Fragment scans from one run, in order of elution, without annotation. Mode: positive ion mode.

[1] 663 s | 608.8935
- 94.064,7
- 133.990,9
- 135.001,10
- 150.123,9
- 158.957,8
- 197.977,7
- 200.953,100
- 202.958,15
- 226.951,22
- 235.131,10
- 245.116,7
- 265.963,6
- 269.966,10
- 292.034,8
- 294.174,8
- 309.129,7
- 320.855,7
- 336.925,14
- 338.960,7
- 346.962,6
- 365.166,8
- 394.294,8
- 399.209,7
- 479.855,7
- 515.818,8
- 605.502,7
- 606.428,6
- 606.678,10

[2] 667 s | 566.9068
- 90.975,7
- 123.038,10
- 129.985,8
- 158.962,89
- 159.967,7
- 165.094,7
- 181.080,5
- 195.118,6
- 212.973,8
- 226.950,100
- 226.978,6
- 227.953,7
- 228.954,6
- 243.941,6
- 279.212,6
- 279.987,10
- 294.933,11
- 296.323,7
- 298.925,9
- 312.323,7
- 364.058,6
- 365.194,6
- 385.285,6
- 413.261,6
- 439.134,6
- 548.428,5
- 565.198,5
- 565.340,6

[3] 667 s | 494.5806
- 128.958,44
- 135.004,100
- 135.079,45
- 142.941,36
- 158.964,68
- 201.121,45
- 216.920,41
- 223.114,46
- 242.290,52
- 270.321,51
- 285.882,38
- 291.108,42
- 294.869,38
- 299.194,36
- 303.145,46
- 307.823,41
- 336.792,44
- 349.198,52
- 352.191,40
- 377.137,44
- 381.031,44
- 381.287,41
- 397.756,57
- 408.803,52
- 425.217,55
- 452.526,39
- 492.291,39
- 492.538,80

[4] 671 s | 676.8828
- 158.967,15
- 200.954,100
- 226.953,79
- 236.132,17
- 242.930,21
- 264.963,19
- 265.955,18
- 266.962,16
- 268.972,31
- 292.166,19
- 320.875,19
- 320.943,17
- 325.028,20
- 333.943,20
- 336.927,100
- 337.938,16
- 362.936,19
- 404.914,52
- 406.333,16
- 406.951,18
- 407.136,16
- 472.903,20
- 472.913,67
- 539.772,15
- 576.358,17
- 605.505,15
- 629.859,18
- 673.597,18

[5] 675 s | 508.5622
- 135.003,62
- 155.062,86
- 158.965,83
- 184.882,64
- 195.060,97
- 199.095,90
- 200.955,100
- 235.060,60
- 244.051,59
- 244.950,40
- 257.277,59
- 262.155,86
- 284.297,86
- 302.225,67
- 311.182,67
- 370.213,86
- 371.164,55
- 381.297,74
- 405.234,60
- 409.255,97
- 439.298,91
- 442.240,57
- 454.286,91
- 469.404,55
- 487.192,53
- 488.867,76
- 492.540,72
- 505.150,69

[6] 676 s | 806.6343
- 158.958,57
- 159.977,67
- 200.954,92
- 226.951,100
- 259.917,41
- 328.885,40
- 336.925,44
- 351.207,41
- 362.926,71
- 395.811,50
- 396.881,56
- 404.918,68
- 407.240,55
- 418.864,48
- 418.946,53
- 437.177,54
- 460.158,50
- 462.878,49
- 463.049,43
- 465.897,58
- 498.920,42
- 514.898,41
- 515.825,42
- 530.866,55
- 634.868,60
- 640.837,44
- 669.446,60
- 706.822,49

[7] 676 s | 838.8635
- 158.960,22
- 216.933,11
- 226.953,100
- 227.957,14
- 265.959,10
- 291.867,12
- 294.941,36
- 328.183,14
- 352.906,10
- 362.925,70
- 372.923,10
- 382.301,12
- 393.292,13
- 430.912,89
- 431.927,12
- 472.913,10
- 498.898,28
- 501.882,10
- 502.025,10
- 503.881,10
- 505.343,10
- 563.805,10
- 566.891,20
- 592.845,13
- 630.803,13
- 638.882,14
- 685.416,11
- 780.497,10

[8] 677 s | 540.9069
- 131.986,9
- 135.016,16
- 158.964,12
- 200.953,100
- 201.953,11
- 202.952,14
- 209.074,14
- 226.952,24
- 243.939,10
- 256.990,10
- 264.199,10
- 265.952,12
- 268.930,13
- 268.956,17
- 270.974,10
- 279.153,12
- 323.208,10
- 327.048,15
- 336.918,12
- 365.679,12
- 403.170,12
- 442.885,5
- 470.324,11
- 523.183,11
- 532.883,9
- 538.576,13

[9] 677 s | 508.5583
- 124.121,59
- 158.960,73
- 159.977,86
- 179.102,63
- 197.084,85
- 226.948,56
- 243.939,46
- 256.257,68
- 261.148,42
- 267.106,55
- 310.835,41
- 333.111,64
- 357.144,32
- 371.172,100
- 373.192,37
- 433.259,45
- 438.657,29
- 441.282,54
- 443.191,62
- 451.800,55
- 454.108,40
- 465.404,62
- 471.153,59
- 492.554,42
- 502.056,55
- 504.234,31
- 505.330,50
- 505.383,35

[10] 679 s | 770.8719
- 107.969,12
- 134.996,11
- 158.964,14
- 226.951,100
- 228.957,12
- 235.163,19
- 265.109,15
- 294.939,57
- 295.943,20
- 303.159,13
- 346.915,17
- 354.882,14
- 362.925,72
- 364.936,11
- 380.931,15
- 404.914,20
- 422.927,11
- 430.911,46
- 431.927,13
- 452.091,11
- 499.205,15
- 555.311,14
- 556.893,11
- 566.799,12
- 572.852,13
- 631.057,13
- 717.028,12
- 767.715,12

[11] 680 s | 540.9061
- 107.090,15
- 126.099,13
- 132.992,14
- 135.003,43
- 158.965,12
- 180.075,14
- 200.950,100
- 201.951,13
- 222.176,16
- 226.954,21
- 243.094,15
- 265.965,14
- 267.017,13
- 267.112,12
- 283.284,18
- 287.126,12
- 303.277,16
- 319.156,12
- 336.924,15
- 346.130,13
- 398.877,13
- 399.872,12
- 455.291,12
- 475.781,18
- 501.399,12
- 536.545,13
- 538.353,12
- 539.370,14

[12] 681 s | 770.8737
- 150.123,7
- 158.962,10
- 177.121,7
- 184.085,5
- 211.076,6
- 217.051,5
- 226.951,100
- 227.953,9
- 293.966,5
- 294.941,20
- 303.154,4
- 336.925,5
- 362.925,48
- 363.931,5
- 368.881,5
- 376.904,5
- 430.916,20
- 431.925,6
- 475.401,5
- 488.913,6
- 498.895,5
- 517.487,4
- 573.860,5
- 582.896,5
- 597.512,7
- 666.845,6
- 701.428,4
- 709.828,5

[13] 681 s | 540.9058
- 129.987,23
- 135.003,14
- 158.962,13
- 200.954,100
- 201.964,16
- 210.094,7
- 226.967,12
- 237.104,11
- 238.020,16
- 263.163,16
- 265.956,15
- 266.258,12
- 268.954,11
- 270.961,14
- 270.983,11
- 281.072,12
- 294.949,9
- 301.254,8
- 302.139,11
- 325.151,14
- 367.051,9
- 379.171,18
- 381.100,14
- 484.163,14
- 499.225,9
- 507.310,14
- 518.878,9
- 538.453,9

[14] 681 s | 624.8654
- 158.961,30
- 159.978,15
- 200.954,56
- 216.920,41
- 218.917,22
- 218.946,19
- 222.162,19
- 226.950,100
- 227.961,19
- 233.157,20
- 249.149,18
- 265.959,15
- 285.144,18
- 286.989,18
- 294.943,16
- 299.144,16
- 311.293,15
- 312.297,18
- 354.914,17
- 354.977,17
- 356.937,19
- 383.166,18
- 430.939,15
- 434.893,14
- 444.022,14
- 494.018,14
- 621.592,16
- 623.255,15

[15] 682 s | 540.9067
- 135.004,24
- 156.946,12
- 158.966,16
- 197.985,19
- 200.950,100
- 201.086,7
- 201.953,10
- 202.986,11
- 226.956,15
- 227.086,15
- 237.109,15
- 243.939,7
- 252.876,9
- 257.032,14
- 265.962,8
- 267.106,11
- 268.275,15
- 270.981,15
- 288.017,16
- 315.166,13
- 337.185,14
- 427.356,9
- 459.293,12
- 473.221,11
- 478.387,10
- 499.424,9
- 537.446,11
- 538.581,13

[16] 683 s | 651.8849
- 101.061,15
- 158.965,23
- 160.973,13
- 198.862,13
- 200.981,17
- 216.913,18
- 226.951,100
- 227.955,23
- 243.942,62
- 263.130,13
- 267.028,13
- 279.130,13
- 282.281,15
- 294.939,41
- 309.136,16
- 311.126,13
- 349.159,15
- 362.932,17
- 364.128,16
- 378.060,13
- 378.906,15
- 381.189,14
- 399.288,15
- 404.921,15
- 407.346,14
- 494.362,17
- 567.346,16
- 648.456,15

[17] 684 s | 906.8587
- 158.972,19
- 175.073,15
- 226.952,54
- 240.979,17
- 242.936,19
- 243.948,37
- 268.959,15
- 294.941,43
- 336.922,14
- 362.922,29
- 363.931,28
- 381.044,15
- 394.865,14
- 430.726,18
- 430.914,100
- 472.916,13
- 490.898,16
- 494.821,18
- 498.900,31
- 554.229,15
- 557.894,19
- 566.877,57
- 631.473,14
- 634.871,23
- 702.877,15
- 770.851,16
- 812.713,14
- 888.773,15

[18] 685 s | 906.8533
- 226.950,47
- 227.001,12
- 242.926,9
- 265.954,10
- 293.169,12
- 294.937,28
- 301.135,16
- 362.925,77
- 363.924,20
- 366.900,13
- 399.222,11
- 413.864,10
- 426.839,9
- 427.127,12
- 427.695,10
- 430.907,100
- 431.919,9
- 438.913,11
- 465.221,19
- 498.897,59
- 540.888,14
- 566.885,38
- 634.877,19
- 634.921,10
- 635.082,12
- 704.414,13
- 705.852,13
- 812.836,10

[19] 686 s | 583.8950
- 107.966,20
- 135.006,15
- 158.962,100
- 175.965,18
- 200.956,8
- 216.919,13
- 224.096,9
- 226.950,48
- 229.937,11
- 243.940,15
- 244.968,10
- 255.005,10
- 264.926,11
- 265.964,10
- 268.971,12
- 270.986,9
- 311.114,8
- 313.217,13
- 314.917,9
- 328.906,11
- 339.156,10
- 340.903,14
- 451.362,9
- 506.348,12
- 549.230,8
- 581.284,8
- 581.456,13
- 582.378,9

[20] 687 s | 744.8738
- 109.099,15
- 129.991,14
- 158.966,20
- 190.921,18
- 200.953,55
- 226.949,77
- 243.935,14
- 265.975,14
- 268.944,18
- 294.942,19
- 336.928,100
- 362.922,22
- 400.959,16
- 401.941,18
- 404.910,29
- 406.954,14
- 409.154,19
- 417.220,15
- 420.140,17
- 472.892,38
- 488.880,15
- 544.865,15
- 568.881,21
- 582.817,14
- 583.875,15
- 679.461,19
- 685.602,18
- 686.598,15

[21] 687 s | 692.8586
- 158.957,11
- 200.954,13
- 200.989,23
- 216.060,13
- 216.926,36
- 218.919,11
- 226.952,100
- 243.942,16
- 284.900,11
- 284.925,18
- 285.928,13
- 336.932,12
- 350.211,14
- 352.902,20
- 353.919,15
- 355.929,11
- 362.937,39
- 459.015,11
- 473.908,14
- 488.233,14
- 489.928,12
- 497.281,13
- 516.747,12
- 556.799,16
- 588.558,15
- 663.854,14
- 666.929,13
- 690.682,14

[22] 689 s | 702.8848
- 90.984,5
- 158.964,28
- 216.918,7
- 225.825,4
- 226.951,100
- 227.959,5
- 230.929,6
- 243.946,6
- 265.960,4
- 287.984,8
- 294.939,29
- 305.243,5
- 320.873,6
- 339.140,5
- 355.214,6
- 362.925,40
- 362.979,5
- 363.229,7
- 404.910,5
- 429.853,6
- 430.915,9
- 434.952,5
- 497.217,7
- 514.892,6
- 613.516,5
- 640.560,5
- 699.637,5
- 700.690,5

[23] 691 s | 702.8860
- 90.974,5
- 158.963,18
- 176.078,4
- 226.951,100
- 227.956,11
- 243.938,4
- 265.965,4
- 285.919,3
- 293.872,4
- 294.939,15
- 302.916,4
- 306.272,4
- 310.911,4
- 316.116,4
- 329.242,4
- 361.159,3
- 362.923,21
- 368.889,5
- 404.945,4
- 420.880,4
- 430.255,4
- 430.917,7
- 431.932,4
- 499.911,4
- 507.841,4
- 609.929,6
- 642.587,4
- 682.561,5

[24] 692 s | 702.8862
- 136.969,3
- 158.964,18
- 200.949,4
- 213.064,3
- 226.952,100
- 227.962,7
- 233.923,3
- 253.138,3
- 286.904,4
- 294.935,5
- 335.152,3
- 347.021,4
- 361.092,3
- 362.925,12
- 363.928,4
- 369.185,3
- 429.015,3
- 430.810,3
- 430.911,13
- 473.419,5
- 543.520,3
- 636.816,3
- 638.012,3
- 639.873,3
- 655.845,3
- 683.838,4
- 687.496,3
- 696.842,4

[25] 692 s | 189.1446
- 91.101,5
- 106.063,15
- 106.905,17
- 118.068,12
- 119.073,10
- 131.073,13
- 134.096,100
- 134.154,8
- 135.101,51
- 136.148,11
- 144.062,13
- 147.088,14
- 147.108,14
- 148.109,12
- 148.135,12
- 149.118,47
- 150.123,14
- 159.095,21
- 160.112,11
- 161.117,10
- 162.129,13
- 173.107,14
- 174.123,24
- 175.129,15

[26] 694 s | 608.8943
- 129.980,11
- 135.003,23
- 150.128,8
- 155.142,10
- 158.967,9
- 200.953,100
- 205.090,9
- 207.953,6
- 219.969,8
- 226.950,14
- 243.946,9
- 268.947,7
- 270.986,7
- 277.142,8
- 294.943,6
- 298.185,6
- 320.260,7
- 336.928,12
- 365.220,9
- 393.299,6
- 404.904,7
- 439.358,8
- 466.840,7
- 495.187,9
- 551.419,7
- 606.485,7
- 606.683,9
- 607.345,8

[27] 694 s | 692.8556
- 132.985,22
- 135.001,18
- 158.966,25
- 200.952,57
- 211.128,15
- 216.924,60
- 226.952,100
- 227.958,20
- 242.931,18
- 243.943,16
- 263.114,15
- 268.934,15
- 270.873,14
- 284.907,32
- 286.908,18
- 294.939,27
- 315.919,19
- 336.929,18
- 352.902,15
- 353.932,19
- 362.921,25
- 389.904,18
- 404.924,14
- 413.252,15
- 420.898,21
- 490.878,14
- 544.891,17
- 690.511,23

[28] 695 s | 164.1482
- 94.066,4
- 104.048,3
- 106.069,5
- 107.081,8
- 108.075,3
- 116.059,3
- 118.063,5
- 119.074,5
- 120.082,20
- 121.081,3
- 122.092,3
- 132.064,4
- 133.077,4
- 134.097,72
- 135.104,100
- 136.107,22
- 137.104,4
- 146.095,6
- 148.111,12
- 149.120,25
- 150.121,9
- 162.112,4
- 162.132,4

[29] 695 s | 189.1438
- 108.896,7
- 115.053,13
- 117.062,9
- 118.965,11
- 121.095,13
- 134.097,100
- 134.149,5
- 135.101,19
- 145.077,12
- 148.116,9
- 149.118,75
- 150.118,15
- 151.027,8
- 157.076,12
- 158.095,11
- 159.097,13
- 160.110,7
- 161.118,13
- 173.108,18
- 174.127,10
- 189.144,21

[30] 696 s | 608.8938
- 123.116,6
- 129.982,6
- 130.989,6
- 135.003,7
- 150.126,5
- 158.957,6
- 200.952,100
- 201.950,6
- 207.142,8
- 226.953,17
- 235.137,6
- 238.927,8
- 265.966,5
- 268.946,9
- 270.977,6
- 333.955,9
- 336.922,17
- 343.224,6
- 362.922,8
- 404.924,6
- 440.890,6
- 541.908,5
- 548.441,7
- 563.400,5
- 568.490,7
- 573.345,7
- 582.363,7
- 606.418,9

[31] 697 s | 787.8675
- 175.032,15
- 180.953,12
- 226.951,100
- 242.927,12
- 243.942,33
- 244.975,12
- 255.020,13
- 294.937,29
- 311.933,16
- 331.943,15
- 336.928,12
- 362.931,21
- 378.914,24
- 379.916,15
- 380.954,19
- 404.919,13
- 430.922,13
- 446.876,11
- 446.906,12
- 447.908,34
- 448.941,12
- 452.842,11
- 472.894,14
- 498.909,15
- 514.888,21
- 516.355,12
- 536.030,16
- 719.660,15

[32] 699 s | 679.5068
- 158.961,18
- 200.951,100
- 201.957,38
- 203.031,17
- 205.027,13
- 216.915,19
- 218.914,14
- 224.096,13
- 226.948,71
- 268.959,13
- 276.873,14
- 294.931,12
- 303.156,12
- 308.149,15
- 310.175,17
- 336.930,27
- 337.934,13
- 343.219,14
- 362.921,15
- 363.926,17
- 399.908,16
- 444.922,13
- 474.433,13
- 501.030,14
- 609.518,13
- 631.808,14
- 677.440,19
- 677.788,13

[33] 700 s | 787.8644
- 123.094,15
- 158.967,19
- 184.074,14
- 200.950,14
- 226.952,100
- 294.944,15
- 310.944,15
- 311.000,14
- 311.948,13
- 323.119,14
- 362.931,26
- 369.399,13
- 378.907,17
- 379.917,23
- 404.942,17
- 415.203,13
- 430.914,35
- 439.286,14
- 446.903,27
- 447.903,24
- 456.337,18
- 515.925,18
- 608.894,14
- 649.479,18
- 667.851,16
- 689.496,14
- 693.861,15
- 720.876,13

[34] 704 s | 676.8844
- 158.962,30
- 200.951,46
- 201.955,17
- 216.927,14
- 226.950,31
- 268.945,16
- 270.980,20
- 271.983,16
- 305.170,14
- 312.049,13
- 316.271,20
- 333.943,15
- 336.926,76
- 362.922,24
- 366.253,15
- 393.297,18
- 404.912,57
- 430.902,13
- 446.426,18
- 447.898,13
- 472.905,100
- 474.987,14
- 475.933,17
- 488.880,13
- 493.710,14
- 540.889,26
- 584.879,16
- 609.885,14

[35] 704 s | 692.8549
- 200.950,54
- 216.919,30
- 217.945,16
- 226.951,100
- 228.951,13
- 258.066,18
- 264.924,14
- 269.936,16
- 284.916,23
- 285.106,18
- 286.910,16
- 294.935,23
- 301.142,19
- 309.274,14
- 332.294,17
- 336.928,31
- 352.895,20
- 366.904,16
- 388.849,15
- 394.900,13
- 411.887,13
- 420.878,13
- 422.877,15
- 458.865,13
- 619.358,16
- 623.530,13
- 643.512,13
- 674.568,15

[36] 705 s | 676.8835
- 135.003,8
- 139.073,8
- 158.964,19
- 159.957,8
- 168.116,8
- 192.940,9
- 197.976,8
- 200.953,100
- 226.952,47
- 258.073,8
- 263.120,10
- 269.989,8
- 270.976,18
- 320.153,10
- 335.226,14
- 336.928,59
- 350.190,8
- 362.926,10
- 378.910,10
- 379.911,9
- 385.190,8
- 393.906,9
- 404.913,15
- 446.899,8
- 447.897,10
- 478.861,9
- 515.022,10
- 621.473,8

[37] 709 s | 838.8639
- 158.964,32
- 174.077,9
- 201.958,9
- 225.057,8
- 226.951,100
- 268.963,8
- 294.941,48
- 348.256,10
- 362.927,59
- 363.939,18
- 367.073,7
- 388.878,9
- 430.912,77
- 491.411,8
- 498.901,36
- 499.909,8
- 520.828,8
- 540.916,8
- 566.893,17
- 567.123,8
- 573.502,8
- 634.805,9
- 637.852,8
- 641.884,8
- 691.861,8
- 770.841,10
- 775.352,9
- 836.668,8

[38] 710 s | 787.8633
- 158.960,19
- 184.066,15
- 185.076,21
- 200.957,23
- 226.951,100
- 227.959,16
- 242.923,24
- 242.949,15
- 243.944,24
- 268.937,17
- 270.971,15
- 311.932,16
- 312.976,21
- 336.929,19
- 352.905,16
- 362.924,62
- 363.934,23
- 396.901,17
- 404.912,15
- 408.829,17
- 430.921,35
- 459.899,17
- 472.898,16
- 498.914,21
- 514.884,20
- 610.910,18
- 643.994,20
- 719.846,19

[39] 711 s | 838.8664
- 132.985,7
- 158.965,13
- 173.079,11
- 181.089,7
- 200.967,7
- 216.927,7
- 226.950,80
- 227.956,6
- 265.966,6
- 294.940,15
- 295.943,11
- 344.231,8
- 362.928,71
- 363.924,11
- 378.907,9
- 420.896,6
- 430.915,100
- 431.919,10
- 432.029,10
- 448.903,7
- 479.881,7
- 498.901,29
- 511.869,6
- 566.896,15
- 634.875,9
- 635.878,9
- 690.490,8
- 705.475,6

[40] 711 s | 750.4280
- 137.053,7
- 158.966,7
- 200.951,7
- 216.915,7
- 226.953,24
- 228.952,9
- 325.064,8
- 352.903,7
- 379.911,8
- 385.264,7
- 393.293,9
- 396.794,8
- 422.874,7
- 430.916,9
- 431.322,8
- 446.911,8
- 516.929,8
- 529.479,8
- 544.862,7
- 590.865,7
- 598.829,8
- 614.832,8
- 709.379,100
- 710.380,42
- 710.484,8
- 711.381,53
- 712.380,18
- 747.604,9

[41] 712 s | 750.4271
- 129.984,9
- 158.962,16
- 202.949,11
- 216.922,14
- 226.952,41
- 232.097,11
- 235.176,10
- 265.970,9
- 284.911,14
- 294.944,9
- 312.848,10
- 338.952,10
- 349.192,13
- 351.237,10
- 393.293,11
- 411.867,12
- 420.883,14
- 464.875,9
- 480.822,9
- 503.443,10
- 677.581,9
- 686.474,10
- 706.675,11
- 709.382,100
- 710.383,80
- 711.382,80
- 712.378,38
- 746.503,10

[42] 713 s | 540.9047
- 129.984,15
- 135.002,23
- 147.999,11
- 158.967,12
- 200.954,100
- 201.958,14
- 202.962,11
- 203.994,15
- 221.971,15
- 224.099,12
- 226.952,33
- 261.071,13
- 265.959,14
- 268.105,15
- 271.288,12
- 289.939,10
- 312.162,11
- 313.042,11
- 315.901,9
- 335.156,15
- 336.910,13
- 338.956,15
- 379.919,13
- 397.194,15
- 416.193,10
- 453.218,9
- 538.539,15
- 538.594,15

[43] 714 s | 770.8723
- 90.974,7
- 158.962,7
- 226.950,51
- 279.149,8
- 294.937,15
- 295.926,7
- 357.211,7
- 362.928,36
- 363.937,6
- 364.936,7
- 379.941,7
- 430.913,100
- 431.927,11
- 434.742,7
- 498.903,31
- 527.877,8
- 560.874,6
- 566.883,29
- 568.886,8
- 634.877,15
- 635.871,7
- 667.099,8
- 702.856,9
- 705.526,7
- 706.833,7
- 706.875,8
- 732.501,6
- 768.725,8

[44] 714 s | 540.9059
- 129.986,13
- 135.000,24
- 158.969,12
- 200.952,100
- 226.950,18
- 230.928,11
- 249.915,19
- 265.939,9
- 269.949,11
- 289.112,8
- 299.126,13
- 336.917,12
- 377.262,11
- 406.979,10
- 408.220,10
- 470.297,6
- 476.754,6
- 482.298,13
- 503.331,15
- 538.409,10
- 538.589,8
- 539.263,14
- 539.300,6
- 539.342,14
- 539.405,15

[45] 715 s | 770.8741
- 158.964,7
- 208.886,9
- 226.950,100
- 226.992,9
- 268.965,7
- 292.958,7
- 294.937,12
- 295.926,6
- 342.901,8
- 362.923,62
- 363.125,6
- 404.933,6
- 412.821,7
- 430.913,56
- 431.912,10
- 447.882,6
- 498.896,9
- 501.938,6
- 502.902,6
- 558.839,7
- 566.893,6
- 574.851,6
- 659.896,7
- 666.826,7
- 684.877,7
- 699.580,6
- 701.387,7
- 701.508,7

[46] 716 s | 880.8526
- 158.963,23
- 201.960,19
- 217.104,30
- 226.950,100
- 229.132,27
- 260.023,24
- 265.961,17
- 270.970,15
- 298.210,15
- 336.925,23
- 404.917,14
- 406.946,19
- 430.911,16
- 471.342,16
- 472.898,21
- 473.899,17
- 474.952,25
- 507.859,14
- 532.853,19
- 540.898,29
- 556.846,16
- 566.879,18
- 609.870,17
- 651.899,16
- 678.911,17
- 719.886,15
- 830.958,14
- 854.815,15

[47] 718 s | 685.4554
- 106.964,51
- 158.963,59
- 200.946,100
- 205.046,61
- 216.921,78
- 225.943,39
- 226.947,84
- 242.925,42
- 243.940,43
- 253.101,45
- 265.960,51
- 274.884,43
- 294.168,49
- 326.907,41
- 336.930,42
- 343.885,45
- 353.908,54
- 385.270,49
- 498.895,40
- 569.928,58
- 573.459,46
- 590.846,50
- 676.841,43
- 681.420,42
- 681.462,60
- 682.179,50
- 683.406,42
- 683.622,50

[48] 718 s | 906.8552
- 133.989,15
- 151.131,15
- 158.961,20
- 226.951,64
- 233.903,15
- 243.018,21
- 294.934,34
- 323.073,15
- 336.942,14
- 339.027,18
- 362.923,44
- 363.936,18
- 371.879,14
- 427.846,15
- 430.912,100
- 431.923,24
- 498.896,40
- 499.900,24
- 520.025,14
- 563.404,15
- 565.897,16
- 566.884,54
- 628.802,14
- 634.875,24
- 641.834,14
- 692.872,16
- 702.845,17
- 860.780,15

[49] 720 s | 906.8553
- 154.962,13
- 226.949,100
- 240.188,11
- 243.108,16
- 243.942,24
- 245.101,12
- 249.162,13
- 265.967,15
- 294.938,26
- 295.966,15
- 362.923,49
- 430.907,89
- 431.914,28
- 432.924,13
- 432.962,12
- 447.887,11
- 482.064,12
- 483.844,11
- 498.905,43
- 566.885,29
- 567.888,12
- 608.890,11
- 685.439,12
- 702.855,17
- 711.169,18
- 743.537,12
- 880.824,12
- 885.751,14

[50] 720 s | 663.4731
- 134.995,14
- 158.963,13
- 170.960,14
- 178.095,11
- 200.960,14
- 216.922,12
- 218.909,15
- 226.951,31
- 294.936,12
- 320.952,14
- 321.327,12
- 336.930,15
- 354.888,12
- 364.919,15
- 391.903,11
- 427.846,11
- 439.200,13
- 495.264,49
- 496.264,31
- 527.394,11
- 551.324,100
- 552.325,47
- 554.357,12
- 590.909,14
- 592.371,12
- 607.384,41
- 608.389,22
- 609.402,14

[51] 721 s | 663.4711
- 135.053,12
- 158.962,28
- 159.086,12
- 216.929,14
- 218.921,12
- 226.949,21
- 243.931,11
- 265.960,13
- 294.964,12
- 320.949,10
- 322.870,16
- 351.194,10
- 352.900,10
- 422.884,10
- 459.111,13
- 495.259,100
- 495.851,11
- 496.037,13
- 496.258,16
- 497.247,12
- 514.945,10
- 551.321,86
- 552.326,50
- 553.329,14
- 607.383,67
- 608.400,33
- 661.423,11
- 661.520,10

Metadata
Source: Acropora yongei
MS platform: maXis
Material: coral tissue extract
Method: C18 UPLC, positive ESI, maXis Q-TOF
Extract: 70% methanol
Title: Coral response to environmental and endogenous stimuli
